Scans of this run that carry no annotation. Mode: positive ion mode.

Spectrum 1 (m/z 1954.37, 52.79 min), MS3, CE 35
{"m_z": [1806.451, 1887.112, 1888.723, 1921.254, 1925.593, 1935.558, 1938.686, 1941.999, 1943.598, 1944.776, 1952.617],
 "rel_int": [8, 17, 4, 3, 100, 8, 15, 3, 47, 6, 5]}

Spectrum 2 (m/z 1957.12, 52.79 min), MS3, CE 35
{"m_z": [1541.323, 1814.894, 1850.331, 1854.708, 1860.732, 1861.997, 1879.407, 1886.233, 1912.276, 1920.469, 1929.532, 1931.834, 1933.236, 1941.509, 1945.026, 1948.760, 1952.190, 1954.264],
 "rel_int": [5, 35, 7, 12, 10, 19, 8, 5, 100, 20, 5, 14, 6, 73, 30, 22, 14, 9]}

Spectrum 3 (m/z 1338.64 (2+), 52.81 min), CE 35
{"m_z": [1816.937, 1856.524, 1921.752, 1933.927, 1936.332, 1940.019, 1945.040, 1951.839, 1953.079, 1954.745, 1956.803, 1958.152, 1967.145, 1968.036, 1970.299, 1981.146, 1984.121, 1984.919],
 "rel_int": [9, 13, 16, 8, 56, 15, 10, 7, 28, 7, 100, 10, 9, 9, 12, 7, 44, 13]}

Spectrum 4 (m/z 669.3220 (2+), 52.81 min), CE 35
{"m_z": [226.924, 397.168, 572.375, 603.671, 605.902, 610.354, 708.697, 813.577, 883.202, 960.580, 1048.905, 1126.648, 1203.500],
 "rel_int": [8, 24, 22, 23, 60, 35, 33, 23, 100, 15, 43, 12, 14]}

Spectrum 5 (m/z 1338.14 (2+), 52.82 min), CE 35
{"m_z": [1792.645, 1855.226, 1867.829, 1889.208, 1903.419, 1927.250, 1940.686, 1945.392, 1949.737, 1954.279, 1960.475, 1962.396, 1966.783, 1979.738, 1980.789, 1982.894, 1997.133, 1999.046],
 "rel_int": [14, 9, 17, 12, 9, 100, 22, 9, 12, 33, 10, 9, 65, 17, 10, 68, 10, 10]}

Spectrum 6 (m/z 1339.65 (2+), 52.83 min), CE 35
{"m_z": [1148.027, 1842.405, 1887.311, 1920.164, 1941.219, 1944.357, 1945.119, 1959.514, 1967.253, 1970.730, 1972.009, 1976.140, 1979.289, 1986.577, 1987.858, 1994.010, 1994.856, 1996.986],
 "rel_int": [4, 7, 8, 5, 4, 100, 7, 5, 19, 33, 54, 42, 15, 3, 3, 18, 6, 8]}

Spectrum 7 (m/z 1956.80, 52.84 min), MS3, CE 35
{"m_z": [1849.741, 1870.417, 1877.017, 1885.321, 1892.771, 1896.184, 1919.137, 1921.739, 1925.332, 1939.843, 1943.804, 1945.556, 1946.327, 1947.827, 1949.219, 1951.401, 1953.798, 1954.513],
 "rel_int": [7, 11, 8, 64, 23, 7, 25, 9, 20, 48, 7, 9, 7, 22, 100, 10, 17, 9]}

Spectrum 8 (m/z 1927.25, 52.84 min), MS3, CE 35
{"m_z": [1027.683, 1747.469, 1798.338, 1802.119, 1805.941, 1817.606, 1831.909, 1833.799, 1882.834, 1891.052, 1895.040, 1902.924, 1905.145, 1909.828, 1915.119, 1918.733, 1923.195, 1924.744],
 "rel_int": [9, 7, 9, 13, 14, 20, 16, 23, 48, 5, 7, 100, 5, 20, 14, 7, 42, 11]}

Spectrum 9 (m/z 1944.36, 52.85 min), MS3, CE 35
{"m_z": [1806.102, 1814.782, 1843.055, 1881.791, 1892.498, 1893.491, 1905.774, 1906.724, 1912.679, 1913.358, 1919.375, 1926.065, 1926.739, 1929.099, 1930.756, 1934.286, 1938.309, 1942.503],
 "rel_int": [25, 9, 9, 13, 24, 18, 10, 27, 23, 99, 18, 33, 35, 69, 11, 8, 100, 21]}

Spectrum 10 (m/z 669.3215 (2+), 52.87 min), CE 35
{"m_z": [345.105, 549.035, 592.654, 652.008, 653.191, 771.685, 814.226, 959.332, 960.226, 999.809, 1029.917, 1276.818],
 "rel_int": [43, 55, 15, 19, 100, 51, 27, 19, 22, 36, 69, 22]}

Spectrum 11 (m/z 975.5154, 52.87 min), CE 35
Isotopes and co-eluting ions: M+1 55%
{"m_z": [398.989, 421.707, 457.267, 615.369, 616.162, 651.983, 795.518, 813.315, 814.421, 833.172, 889.769, 923.675, 940.035, 943.263, 951.538, 952.504, 957.460, 964.744],
 "rel_int": [32, 39, 67, 44, 48, 33, 33, 66, 38, 35, 35, 64, 80, 83, 46, 38, 100, 45]}

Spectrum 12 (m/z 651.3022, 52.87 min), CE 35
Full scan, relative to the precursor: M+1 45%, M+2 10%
{"m_z": [436.280, 462.259, 480.093, 494.269, 583.316, 591.261, 601.237, 615.283, 619.294, 633.203],
 "rel_int": [13, 9, 6, 80, 4, 5, 9, 18, 100, 6]}

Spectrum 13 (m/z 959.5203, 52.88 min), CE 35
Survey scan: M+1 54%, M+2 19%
{"m_z": [423.695, 424.401, 425.008, 425.676, 582.049, 634.375, 648.857, 704.287, 819.449, 824.166, 861.542, 882.076, 908.131, 908.980, 911.409, 916.840, 934.529, 943.291],
 "rel_int": [14, 35, 37, 10, 20, 23, 19, 10, 19, 35, 11, 19, 7, 100, 26, 20, 40, 15]}

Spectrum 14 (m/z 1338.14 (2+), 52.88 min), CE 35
{"m_z": [1287.846, 1775.160, 1831.235, 1872.013, 1905.463, 1909.140, 1914.560, 1919.145, 1920.400, 1950.061, 1957.513, 1960.353, 1961.181, 1968.594, 1988.257, 1991.159, 1993.642, 1998.222],
 "rel_int": [12, 8, 9, 14, 17, 10, 7, 19, 17, 25, 14, 16, 29, 23, 100, 14, 19, 13]}

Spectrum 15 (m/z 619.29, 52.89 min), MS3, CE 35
{"m_z": [337.166, 357.179, 401.154, 436.274, 458.278, 462.293, 476.358, 480.092, 494.315, 559.425, 575.331, 583.313, 601.280],
 "rel_int": [11, 3, 24, 100, 3, 32, 12, 10, 9, 6, 10, 13, 59]}

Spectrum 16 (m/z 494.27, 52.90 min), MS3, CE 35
{"m_z": [337.189, 338.223, 369.178, 370.321, 462.143],
 "rel_int": [45, 3, 56, 12, 100]}

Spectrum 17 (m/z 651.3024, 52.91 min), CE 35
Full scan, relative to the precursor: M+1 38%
{"m_z": [436.275, 462.137, 480.073, 494.249, 559.417, 583.369, 591.192, 601.332, 615.227, 618.812, 619.420, 633.287],
 "rel_int": [11, 11, 7, 73, 3, 5, 5, 12, 15, 6, 100, 6]}

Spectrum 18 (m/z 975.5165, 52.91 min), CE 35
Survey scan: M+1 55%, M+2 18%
{"m_z": [457.275, 598.847, 615.103, 616.384, 621.475, 793.054, 802.855, 902.167, 910.852, 924.617, 929.126, 931.570, 936.354, 943.110, 946.565, 951.942, 957.068, 964.828],
 "rel_int": [33, 26, 41, 50, 17, 17, 19, 15, 21, 36, 30, 31, 52, 27, 31, 100, 48, 22]}

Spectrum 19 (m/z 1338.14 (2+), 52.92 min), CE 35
{"m_z": [1275.382, 1930.581, 1932.230, 1936.774, 1947.543, 1957.186, 1967.380, 1969.801, 1972.757, 1975.251, 1977.527, 1979.359, 1983.102, 1984.198, 1986.619, 1989.526, 1992.555, 1994.740],
 "rel_int": [9, 7, 6, 7, 16, 11, 11, 12, 25, 8, 63, 100, 40, 84, 10, 8, 20, 14]}

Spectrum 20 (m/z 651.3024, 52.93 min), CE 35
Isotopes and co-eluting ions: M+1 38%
{"m_z": [436.358, 437.401, 462.152, 463.250, 480.148, 481.064, 494.230, 495.295, 584.344, 591.262, 592.376, 602.334, 615.342, 616.325, 619.318, 620.333, 634.357],
 "rel_int": [6, 12, 4, 9, 3, 5, 30, 65, 5, 3, 4, 11, 6, 17, 31, 100, 5]}

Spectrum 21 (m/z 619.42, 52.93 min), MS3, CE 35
{"m_z": [337.121, 401.257, 436.333, 462.266, 476.354, 480.122, 494.324, 495.241, 557.323, 575.219, 583.317, 601.326],
 "rel_int": [9, 29, 100, 34, 7, 11, 9, 4, 4, 8, 16, 73]}

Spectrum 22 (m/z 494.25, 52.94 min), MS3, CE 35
{"m_z": [337.138, 338.071, 369.207, 370.233, 462.142],
 "rel_int": [36, 5, 44, 8, 100]}

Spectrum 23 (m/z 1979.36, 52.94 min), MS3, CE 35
{"m_z": [1860.050, 1886.490, 1896.722, 1901.415, 1905.492, 1907.542, 1918.991, 1930.937, 1945.419, 1947.106, 1955.544, 1958.560, 1960.404, 1967.582, 1972.394, 1975.109, 1976.216, 1977.251],
 "rel_int": [37, 3, 10, 6, 3, 6, 14, 7, 16, 4, 4, 47, 19, 14, 4, 100, 12, 10]}

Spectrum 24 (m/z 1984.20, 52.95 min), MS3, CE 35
{"m_z": [1827.099, 1865.070, 1868.758, 1875.109, 1892.728, 1904.239, 1908.907, 1949.189, 1966.325, 1967.766, 1968.844, 1969.910, 1974.686, 1975.780, 1978.535, 1979.364, 1980.547, 1982.015],
 "rel_int": [39, 32, 64, 28, 26, 61, 23, 35, 100, 57, 59, 62, 83, 54, 30, 41, 49, 59]}

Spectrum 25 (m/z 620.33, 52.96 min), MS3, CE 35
{"m_z": [311.164, 337.203, 338.339, 384.125, 401.367, 402.293, 436.293, 437.319, 459.322, 462.166, 463.264, 480.609, 495.312, 496.378, 560.302, 576.313, 584.335, 602.233],
 "rel_int": [6, 10, 14, 6, 5, 19, 20, 95, 11, 12, 37, 12, 8, 5, 5, 12, 19, 100]}

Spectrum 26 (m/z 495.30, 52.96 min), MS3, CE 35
{"m_z": [337.205, 338.254, 369.386, 370.292, 371.428, 463.226],
 "rel_int": [10, 36, 11, 26, 4, 100]}

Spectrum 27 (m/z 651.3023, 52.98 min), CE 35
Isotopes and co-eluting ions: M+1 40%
{"m_z": [337.234, 436.346, 462.171, 480.089, 494.203, 583.219, 591.400, 601.394, 615.275, 619.280, 633.266],
 "rel_int": [3, 11, 10, 9, 66, 4, 4, 8, 11, 100, 6]}

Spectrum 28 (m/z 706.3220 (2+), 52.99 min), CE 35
{"m_z": [490.050, 516.233, 517.352, 525.721, 548.396, 549.483, 609.244, 613.934, 618.667, 645.232, 646.284, 647.326, 673.260, 674.194, 675.957, 687.879, 743.976, 841.603],
 "rel_int": [7, 7, 7, 11, 36, 17, 8, 32, 7, 100, 98, 6, 72, 98, 6, 15, 11, 7]}

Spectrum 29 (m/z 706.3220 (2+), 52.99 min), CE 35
{"m_z": [483.530, 549.417, 585.076, 614.536, 633.888, 634.819, 646.306, 647.223, 657.667, 661.280, 667.081, 670.353, 674.074, 675.303, 686.767, 920.580, 991.283, 1122.616],
 "rel_int": [7, 19, 14, 43, 28, 7, 89, 32, 17, 7, 14, 13, 100, 91, 12, 10, 40, 9]}

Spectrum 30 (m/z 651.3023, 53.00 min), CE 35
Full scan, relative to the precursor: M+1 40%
{"m_z": [436.286, 437.291, 462.150, 463.186, 480.049, 481.125, 494.227, 495.196, 576.211, 591.271, 601.261, 602.333, 615.251, 616.308, 619.340, 620.304, 633.355, 634.349],
 "rel_int": [11, 14, 7, 8, 8, 4, 53, 51, 4, 5, 6, 8, 6, 9, 85, 100, 4, 5]}

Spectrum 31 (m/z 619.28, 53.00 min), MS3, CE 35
{"m_z": [337.191, 401.268, 436.349, 462.302, 476.253, 480.140, 494.216, 495.314, 557.385, 559.277, 575.288, 583.385, 601.289],
 "rel_int": [11, 27, 100, 33, 5, 12, 11, 4, 3, 5, 8, 15, 58]}

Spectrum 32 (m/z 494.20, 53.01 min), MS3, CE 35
{"m_z": [337.159, 369.203, 370.296, 462.153],
 "rel_int": [39, 32, 6, 100]}

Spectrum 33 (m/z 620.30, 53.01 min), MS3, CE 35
{"m_z": [262.143, 312.390, 401.232, 402.246, 436.139, 437.255, 459.212, 462.448, 463.269, 476.524, 477.256, 480.250, 481.217, 495.260, 560.165, 576.307, 584.401, 602.257],
 "rel_int": [4, 6, 7, 6, 34, 100, 3, 10, 41, 3, 10, 9, 11, 11, 4, 11, 19, 55]}

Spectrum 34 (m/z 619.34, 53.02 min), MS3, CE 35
{"m_z": [246.097, 269.230, 337.229, 338.454, 401.352, 436.320, 437.186, 458.044, 462.278, 476.554, 479.988, 494.175, 496.186, 559.294, 575.376, 583.076, 601.282, 602.192],
 "rel_int": [7, 5, 14, 10, 40, 100, 4, 5, 64, 7, 13, 17, 6, 10, 8, 11, 60, 14]}

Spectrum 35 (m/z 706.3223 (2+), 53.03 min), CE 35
{"m_z": [496.376, 518.382, 548.225, 549.147, 613.498, 614.297, 630.275, 645.227, 646.403, 673.251, 674.286, 687.343, 688.424, 710.117, 841.028, 844.044, 945.904, 949.401],
 "rel_int": [4, 5, 25, 6, 26, 6, 4, 100, 56, 78, 71, 7, 6, 4, 14, 12, 5, 4]}

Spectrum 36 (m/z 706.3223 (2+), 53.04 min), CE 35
{"m_z": [548.325, 549.158, 550.115, 614.328, 615.280, 646.250, 647.302, 652.397, 673.568, 674.309, 675.319, 688.234, 753.224, 822.783, 911.437, 951.386, 991.136, 1123.151],
 "rel_int": [18, 13, 10, 11, 12, 100, 20, 5, 11, 67, 58, 21, 22, 6, 7, 5, 51, 8]}

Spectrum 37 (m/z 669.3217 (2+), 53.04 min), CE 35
{"m_z": [421.374, 441.226, 456.961, 562.196, 595.425, 606.226, 613.326, 615.475, 627.935, 642.766, 647.040, 812.993, 853.378, 930.914, 958.870, 962.176, 980.318, 995.468],
 "rel_int": [12, 13, 11, 27, 30, 18, 16, 22, 24, 100, 14, 40, 15, 40, 46, 15, 17, 27]}

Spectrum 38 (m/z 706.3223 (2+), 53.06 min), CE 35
{"m_z": [549.002, 549.827, 550.877, 592.172, 614.658, 615.354, 616.126, 646.266, 647.425, 662.169, 663.350, 674.266, 675.250, 676.268, 688.464, 750.268, 781.813, 992.201],
 "rel_int": [6, 6, 11, 8, 29, 19, 7, 59, 17, 7, 6, 55, 100, 10, 14, 7, 8, 13]}

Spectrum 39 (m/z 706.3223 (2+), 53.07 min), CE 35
{"m_z": [489.952, 516.338, 548.199, 549.213, 551.120, 613.359, 614.409, 627.157, 630.334, 633.896, 638.316, 645.279, 646.325, 656.362, 673.308, 674.365, 688.418, 853.279],
 "rel_int": [6, 4, 17, 15, 7, 16, 11, 5, 4, 4, 8, 97, 38, 8, 100, 56, 5, 4]}

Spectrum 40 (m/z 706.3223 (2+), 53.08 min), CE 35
{"m_z": [322.275, 468.990, 549.364, 552.514, 620.411, 621.982, 640.459, 646.358, 647.360, 660.209, 674.275, 675.253, 686.089, 694.285, 893.411, 981.190, 991.080, 1123.421],
 "rel_int": [11, 7, 8, 6, 7, 7, 11, 62, 15, 6, 64, 27, 15, 16, 6, 6, 100, 7]}

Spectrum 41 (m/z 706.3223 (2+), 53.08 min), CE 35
{"m_z": [548.998, 550.277, 614.529, 615.574, 646.305, 647.228, 656.357, 662.982, 673.335, 674.203, 675.346, 688.540, 689.679, 822.997, 830.281, 950.397, 991.981, 1100.453],
 "rel_int": [24, 15, 44, 22, 88, 35, 14, 12, 25, 100, 99, 13, 20, 8, 12, 11, 12, 9]}

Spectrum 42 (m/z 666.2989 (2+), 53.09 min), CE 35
{"m_z": [320.293, 387.919, 494.369, 511.427, 524.361, 563.300, 593.150, 615.294, 630.335, 633.337, 647.677, 648.563, 780.141, 798.627, 847.382, 868.579, 937.254, 1023.090],
 "rel_int": [33, 18, 20, 24, 30, 30, 19, 23, 80, 23, 100, 54, 32, 21, 20, 19, 18, 24]}

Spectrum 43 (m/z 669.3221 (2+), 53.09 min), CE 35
{"m_z": [207.123, 255.286, 305.626, 546.749, 580.992, 587.066, 594.918, 611.818, 613.160, 633.408, 643.384, 651.536, 652.265, 659.383, 918.796, 943.376, 959.133, 1088.208],
 "rel_int": [13, 7, 7, 8, 28, 18, 17, 47, 21, 12, 11, 49, 21, 100, 23, 9, 20, 9]}

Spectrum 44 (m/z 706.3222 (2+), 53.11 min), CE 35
{"m_z": [517.348, 518.405, 542.346, 557.353, 585.508, 615.340, 646.344, 647.360, 649.291, 674.211, 675.262, 688.270, 689.190, 797.378, 809.764, 891.635, 991.654, 992.300],
 "rel_int": [8, 8, 17, 11, 10, 9, 76, 14, 11, 81, 100, 34, 8, 13, 22, 7, 26, 10]}

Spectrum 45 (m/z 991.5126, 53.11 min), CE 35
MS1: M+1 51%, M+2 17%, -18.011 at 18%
{"m_z": [379.425, 419.404, 455.239, 569.358, 577.190, 595.511, 613.529, 631.445, 647.707, 658.126, 667.063, 829.095, 846.007, 846.684, 921.715, 955.137, 961.804, 976.162],
 "rel_int": [10, 20, 45, 27, 20, 88, 57, 27, 19, 17, 26, 100, 12, 39, 63, 44, 69, 59]}

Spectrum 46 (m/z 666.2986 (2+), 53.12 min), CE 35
{"m_z": [320.281, 337.224, 452.135, 453.250, 499.346, 510.025, 511.516, 525.536, 542.061, 616.532, 617.448, 630.170, 648.205, 715.523, 765.322, 846.846, 856.790, 937.515],
 "rel_int": [28, 16, 23, 32, 21, 20, 20, 54, 40, 20, 20, 26, 100, 23, 32, 32, 23, 43]}

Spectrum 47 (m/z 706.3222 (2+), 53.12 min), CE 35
{"m_z": [373.120, 419.287, 438.383, 517.838, 553.136, 617.579, 631.247, 645.394, 647.056, 669.278, 675.452, 676.145, 683.547, 689.321, 719.926, 851.074, 992.782, 1372.506],
 "rel_int": [31, 18, 17, 24, 23, 14, 31, 31, 39, 16, 97, 41, 50, 100, 55, 40, 26, 13]}

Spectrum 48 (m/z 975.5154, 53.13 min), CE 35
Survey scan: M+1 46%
{"m_z": [361.379, 483.251, 615.325, 622.063, 633.206, 771.232, 777.278, 846.740, 893.447, 904.007, 906.413, 907.578, 921.426, 922.884, 943.276, 946.253, 955.984, 964.104],
 "rel_int": [16, 15, 15, 15, 24, 14, 11, 14, 54, 20, 14, 14, 20, 27, 11, 17, 100, 50]}

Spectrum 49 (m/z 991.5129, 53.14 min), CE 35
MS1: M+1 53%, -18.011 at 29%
{"m_z": [407.372, 437.164, 455.258, 472.302, 473.507, 570.716, 595.701, 631.159, 648.785, 666.938, 775.345, 829.199, 864.279, 882.128, 897.507, 929.135, 973.635, 978.812],
 "rel_int": [17, 38, 25, 52, 37, 35, 86, 100, 45, 24, 18, 61, 64, 31, 45, 26, 52, 50]}

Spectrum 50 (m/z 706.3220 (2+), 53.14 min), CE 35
{"m_z": [276.472, 401.332, 436.290, 518.197, 537.961, 548.513, 573.141, 599.458, 615.054, 615.890, 647.066, 657.617, 675.291, 676.340, 689.251, 850.231, 989.877, 1383.357],
 "rel_int": [16, 21, 15, 31, 22, 13, 12, 19, 88, 32, 93, 11, 100, 19, 53, 19, 20, 14]}

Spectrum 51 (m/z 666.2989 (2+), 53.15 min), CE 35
{"m_z": [319.224, 336.996, 338.176, 398.299, 508.342, 511.366, 512.202, 524.383, 589.199, 629.525, 631.554, 632.663, 634.522, 647.421, 648.202, 769.478, 847.249, 912.054],
 "rel_int": [7, 12, 9, 12, 12, 41, 15, 16, 18, 8, 9, 13, 31, 33, 100, 21, 13, 7]}

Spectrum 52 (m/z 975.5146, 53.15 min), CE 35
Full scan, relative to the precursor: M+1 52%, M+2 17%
{"m_z": [409.370, 439.356, 456.498, 457.170, 615.054, 632.561, 633.955, 811.988, 839.431, 858.321, 925.556, 934.413, 938.302, 942.609, 950.432, 954.025, 954.772, 959.925],
 "rel_int": [32, 8, 15, 19, 6, 15, 6, 11, 7, 8, 6, 15, 25, 48, 100, 23, 7, 29]}

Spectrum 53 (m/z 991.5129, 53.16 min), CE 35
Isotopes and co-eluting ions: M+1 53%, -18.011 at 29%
{"m_z": [289.202, 302.113, 409.199, 412.058, 437.089, 455.545, 473.302, 501.037, 572.115, 613.087, 631.455, 691.139, 817.223, 829.093, 830.605, 968.114, 972.949, 974.434],
 "rel_int": [27, 28, 55, 22, 29, 15, 14, 35, 16, 100, 32, 37, 16, 37, 43, 80, 22, 25]}

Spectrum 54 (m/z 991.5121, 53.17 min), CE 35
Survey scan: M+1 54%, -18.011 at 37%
{"m_z": [378.843, 437.231, 441.399, 455.231, 473.537, 595.181, 631.271, 649.059, 666.361, 829.023, 829.717, 836.151, 846.387, 847.197, 929.048, 946.656, 961.611, 972.897],
 "rel_int": [32, 76, 44, 69, 44, 44, 100, 45, 41, 69, 34, 29, 90, 41, 71, 72, 99, 76]}

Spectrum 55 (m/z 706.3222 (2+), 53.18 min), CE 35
{"m_z": [289.072, 338.501, 419.034, 438.555, 517.020, 526.462, 546.493, 577.460, 630.662, 636.314, 641.045, 648.495, 653.961, 675.372, 689.501, 938.482, 976.208, 993.206],
 "rel_int": [61, 21, 31, 75, 100, 29, 40, 26, 45, 37, 45, 34, 22, 33, 25, 24, 48, 39]}

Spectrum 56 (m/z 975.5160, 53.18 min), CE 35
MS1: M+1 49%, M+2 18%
{"m_z": [456.357, 549.539, 615.014, 632.614, 726.805, 727.512, 813.131, 876.283, 895.807, 907.792, 921.939, 931.242, 943.047, 945.902, 949.178, 953.804, 957.154, 963.515],
 "rel_int": [16, 20, 75, 38, 14, 14, 14, 20, 37, 36, 27, 57, 80, 100, 45, 19, 18, 88]}

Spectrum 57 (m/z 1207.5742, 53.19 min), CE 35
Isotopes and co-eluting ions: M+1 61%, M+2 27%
{"m_z": [363.687, 549.950, 741.228, 940.641, 956.334, 982.557, 1111.314, 1120.173, 1171.641, 1175.065],
 "rel_int": [6, 11, 25, 19, 16, 18, 100, 21, 21, 78]}

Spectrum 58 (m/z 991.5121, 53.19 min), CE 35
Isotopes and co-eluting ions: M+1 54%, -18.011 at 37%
{"m_z": [303.279, 437.511, 455.433, 470.312, 501.199, 577.495, 603.251, 613.779, 631.495, 646.431, 649.370, 830.194, 906.906, 907.698, 926.455, 947.410, 954.374, 977.445],
 "rel_int": [38, 40, 82, 35, 47, 26, 40, 32, 39, 53, 46, 94, 35, 100, 99, 34, 88, 63]}

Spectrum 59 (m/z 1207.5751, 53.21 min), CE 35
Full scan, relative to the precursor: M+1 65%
{"m_z": [675.277, 776.174, 777.864],
 "rel_int": [100, 19, 97]}

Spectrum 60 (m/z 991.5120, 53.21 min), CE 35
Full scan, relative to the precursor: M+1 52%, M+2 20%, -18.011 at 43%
{"m_z": [437.270, 472.703, 488.158, 604.388, 613.445, 788.088, 793.599, 871.391, 915.784, 950.339, 960.275, 974.267],
 "rel_int": [59, 66, 24, 73, 80, 17, 19, 100, 34, 58, 27, 93]}

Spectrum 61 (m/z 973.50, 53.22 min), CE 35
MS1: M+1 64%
{"m_z": [267.718, 341.652, 613.890, 713.229, 748.827, 805.146, 828.890],
 "rel_int": [21, 17, 24, 100, 32, 35, 24]}

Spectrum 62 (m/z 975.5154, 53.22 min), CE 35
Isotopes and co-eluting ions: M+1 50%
{"m_z": [427.424, 439.328, 559.352, 580.425, 598.608, 616.277, 632.204, 634.226, 778.178, 797.703, 802.207, 813.184, 858.609, 958.496, 964.593, 965.213, 966.529],
 "rel_int": [27, 51, 43, 72, 49, 100, 20, 23, 30, 29, 22, 40, 47, 28, 40, 36, 24]}

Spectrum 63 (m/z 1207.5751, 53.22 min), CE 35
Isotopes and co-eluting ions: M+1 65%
{"m_z": [964.219, 975.646, 982.688, 1093.024, 1190.807],
 "rel_int": [62, 100, 35, 61, 87]}

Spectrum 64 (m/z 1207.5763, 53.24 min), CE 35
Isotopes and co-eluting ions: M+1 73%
{"m_z": [1163.320, 1187.375, 1190.471],
 "rel_int": [100, 53, 31]}

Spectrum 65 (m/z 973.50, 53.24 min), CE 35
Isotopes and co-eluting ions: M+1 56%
{"m_z": [377.369, 437.292, 455.288, 613.054, 613.686, 631.186, 647.396, 725.549, 743.480, 769.443, 811.047, 883.769, 887.542, 936.804, 949.012, 950.498, 951.835, 953.564],
 "rel_int": [10, 16, 11, 48, 9, 21, 15, 11, 13, 9, 37, 9, 12, 44, 23, 100, 42, 46]}

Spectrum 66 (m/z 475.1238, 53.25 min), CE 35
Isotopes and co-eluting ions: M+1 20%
{"m_z": [271.108],
 "rel_int": [100]}

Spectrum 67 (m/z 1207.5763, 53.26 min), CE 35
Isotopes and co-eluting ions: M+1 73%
{"m_z": [423.673, 563.360, 789.209, 809.627, 1086.168, 1176.588, 1186.285],
 "rel_int": [29, 22, 45, 32, 49, 82, 100]}

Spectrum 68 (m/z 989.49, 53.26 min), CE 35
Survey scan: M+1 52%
{"m_z": [451.417, 579.590, 623.134, 665.347, 778.997, 826.728, 836.835, 965.701, 967.266],
 "rel_int": [26, 15, 16, 25, 20, 19, 18, 71, 100]}

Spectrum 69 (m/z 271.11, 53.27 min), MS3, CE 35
{"m_z": [144.958, 149.027, 152.989, 159.092, 187.047, 197.070, 202.992, 215.059, 225.103, 229.106, 243.133, 253.146],
 "rel_int": [11, 40, 55, 10, 5, 5, 3, 100, 10, 4, 52, 38]}

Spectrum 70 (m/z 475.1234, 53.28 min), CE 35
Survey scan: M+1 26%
{"m_z": [271.056],
 "rel_int": [100]}

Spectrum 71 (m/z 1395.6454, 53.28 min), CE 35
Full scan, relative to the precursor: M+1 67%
{"m_z": [1210.067, 1219.562],
 "rel_int": [91, 100]}

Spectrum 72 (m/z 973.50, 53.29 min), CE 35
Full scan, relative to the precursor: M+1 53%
{"m_z": [455.438, 540.921, 565.313, 566.315, 613.394, 631.088, 634.606, 703.534, 753.295, 769.226, 789.379, 811.367, 814.126, 927.323, 929.805, 941.431, 943.524, 953.398],
 "rel_int": [66, 36, 30, 11, 75, 10, 23, 10, 17, 100, 21, 30, 29, 87, 40, 18, 12, 51]}

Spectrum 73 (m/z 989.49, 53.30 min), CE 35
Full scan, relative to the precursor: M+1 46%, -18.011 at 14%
{"m_z": [407.032, 440.960, 450.675, 489.374, 499.080, 530.046, 599.697, 611.128, 629.780, 631.139, 672.518, 683.485, 756.620, 777.489, 827.230, 828.091, 946.149, 970.483],
 "rel_int": [9, 20, 14, 18, 56, 9, 28, 41, 48, 21, 19, 16, 7, 100, 22, 15, 69, 11]}

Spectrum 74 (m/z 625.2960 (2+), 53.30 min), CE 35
{"m_z": [327.445, 396.889, 402.499, 406.163, 419.052, 463.147, 482.768, 508.291, 526.172, 551.911, 564.408, 566.335, 570.916, 585.596, 600.813, 607.341, 662.206, 788.975],
 "rel_int": [16, 21, 21, 19, 16, 78, 21, 37, 29, 35, 46, 34, 17, 32, 49, 100, 25, 44]}

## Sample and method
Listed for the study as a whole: food metagenome, blank sample
Acquired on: LTQ-FT (Thermo Fisher Scientific)
Sample: food: Tofu; organism: food metagenome
Dataset: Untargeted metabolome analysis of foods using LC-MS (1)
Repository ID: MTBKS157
